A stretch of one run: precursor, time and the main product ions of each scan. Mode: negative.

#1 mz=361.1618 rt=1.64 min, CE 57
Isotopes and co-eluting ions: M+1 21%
74.7740  58.1
111.4742  74.3
133.5511  62.9
177.9594  64.7
224.7798  78.9
241.1192  100.0
302.5385  71.0

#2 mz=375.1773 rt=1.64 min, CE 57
77.0250  18.8
95.0392  19.6
133.0498  64.0
194.9215  22.0
197.1276  34.1
241.1183  100.0
267.1381  21.8
337.1071  22.9

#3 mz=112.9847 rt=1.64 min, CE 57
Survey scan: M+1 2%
68.9948  100.0
112.9848  3.5

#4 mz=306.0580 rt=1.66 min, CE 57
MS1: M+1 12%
61.9874  100.0
81.3193  2.1
105.0699  2.4
114.8001  2.1
168.7481  2.3
172.5802  2.6
209.9486  2.5

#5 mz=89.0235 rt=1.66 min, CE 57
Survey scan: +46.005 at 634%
89.0236  100.0

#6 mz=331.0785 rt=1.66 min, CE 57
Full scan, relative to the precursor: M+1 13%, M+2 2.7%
55.9884  4.1
87.0078  100.0
187.9690  4.9
243.0625  7.4

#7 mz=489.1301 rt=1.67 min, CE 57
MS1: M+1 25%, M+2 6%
118.9675  21.4
245.0603  100.0
406.0622  23.0
446.8384  20.9

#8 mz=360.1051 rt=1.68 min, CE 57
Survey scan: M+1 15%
91.0140  4.9
116.0344  100.0
212.8786  5.8
317.7586  6.3

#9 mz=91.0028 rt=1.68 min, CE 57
50.1085  83.9
56.4104  83.3
75.8261  100.0

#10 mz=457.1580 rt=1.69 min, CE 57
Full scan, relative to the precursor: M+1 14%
76.0572  8.6
83.0616  10.0
150.1982  10.2
169.0974  29.0
213.0880  100.0
450.1526  11.2

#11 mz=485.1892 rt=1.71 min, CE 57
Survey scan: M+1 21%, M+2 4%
54.6002  12.3
63.4709  9.7
81.4307  10.9
197.1292  24.2
241.1184  100.0
248.5498  12.1
248.6968  11.7
436.8718  13.6

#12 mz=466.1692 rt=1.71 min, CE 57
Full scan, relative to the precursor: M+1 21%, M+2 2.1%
61.6296  8.3
62.0110  9.5
102.3565  9.9
117.7280  11.7
130.6442  11.6
168.1993  11.9
168.6142  9.5
199.0724  100.0
206.7457  13.7
246.4383  10.6
302.5537  15.0

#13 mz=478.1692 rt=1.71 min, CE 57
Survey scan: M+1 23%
164.8064  11.9
167.0820  18.4
211.0717  100.0
325.0554  13.1

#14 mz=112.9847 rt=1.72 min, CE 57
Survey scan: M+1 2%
68.9948  100.0
112.9851  4.6

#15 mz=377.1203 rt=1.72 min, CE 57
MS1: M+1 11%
63.4090  7.9
66.2841  8.0
71.6020  9.6
133.0499  100.0

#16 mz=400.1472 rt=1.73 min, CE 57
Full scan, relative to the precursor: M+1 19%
55.0569  19.0
81.6111  17.4
91.2175  23.1
122.3340  19.7
123.2574  19.3
133.0503  100.0
144.7830  20.2
189.2443  19.6

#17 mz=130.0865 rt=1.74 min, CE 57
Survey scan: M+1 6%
88.0394  11.5
130.0863  100.0

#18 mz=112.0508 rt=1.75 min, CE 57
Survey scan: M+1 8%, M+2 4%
60.9276  2.5
82.0241  2.5
112.0508  100.0

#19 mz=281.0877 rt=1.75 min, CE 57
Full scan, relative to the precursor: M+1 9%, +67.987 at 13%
50.7704  57.0
68.8416  65.7
78.3187  66.4
80.9640  85.7
226.7229  69.4
235.0823  100.0
235.7169  68.0
260.6847  65.5

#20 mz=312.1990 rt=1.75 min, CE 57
92.0244  3.3
107.0355  7.9
134.0465  100.0
134.0760  2.5
266.0894  7.0

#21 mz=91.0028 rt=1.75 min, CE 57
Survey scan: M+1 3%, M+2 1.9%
51.9646  80.6
57.4145  92.9
63.4442  100.0
78.3782  81.4

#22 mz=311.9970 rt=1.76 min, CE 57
93.1033  6.2
107.0352  9.7
126.0049  6.6
134.0465  100.0
195.9761  7.5
283.7901  7.2

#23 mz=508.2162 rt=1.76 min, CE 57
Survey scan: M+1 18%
64.0289  42.3
69.6879  40.9
80.5749  56.9
84.4129  50.8
154.9380  42.9
206.7467  100.0
241.1191  60.4
302.5448  61.4
302.5774  65.6

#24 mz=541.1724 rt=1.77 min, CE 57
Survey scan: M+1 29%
56.1954  33.5
57.3287  41.6
77.5629  34.8
92.2755  39.5
134.0467  100.0

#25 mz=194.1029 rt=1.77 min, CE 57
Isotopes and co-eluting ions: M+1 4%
63.9209  78.0
68.5142  71.6
150.0558  100.0

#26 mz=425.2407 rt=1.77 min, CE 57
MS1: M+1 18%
183.1886  28.1
201.5093  28.6
249.2162  30.1
255.5865  24.5
425.2402  100.0

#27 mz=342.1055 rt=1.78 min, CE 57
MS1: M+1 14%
75.0078  100.0
113.9076  10.5
145.9247  7.6
295.2993  9.1

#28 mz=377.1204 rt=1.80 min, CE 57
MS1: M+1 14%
56.2539  31.6
79.1470  40.5
133.0500  100.0
211.0014  37.4

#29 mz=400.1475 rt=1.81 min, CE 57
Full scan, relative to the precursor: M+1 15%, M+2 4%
64.9189  23.4
71.0128  26.2
133.0496  100.0
329.2800  22.6

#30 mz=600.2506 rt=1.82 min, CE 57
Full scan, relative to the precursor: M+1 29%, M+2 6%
104.8518  75.2
126.0974  66.9
261.2365  72.6
488.9499  70.6
600.2455  100.0

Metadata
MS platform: Thermo Q Exactive HF hybrid Orbitrap
Medium: Brain Heart Infusion
Treatment: Venlafaxinehydrochloride
Dose: 20 µM
Material: bacterial growth medium
Run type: medium control
Sample: sample source: bacterial growth media
Study: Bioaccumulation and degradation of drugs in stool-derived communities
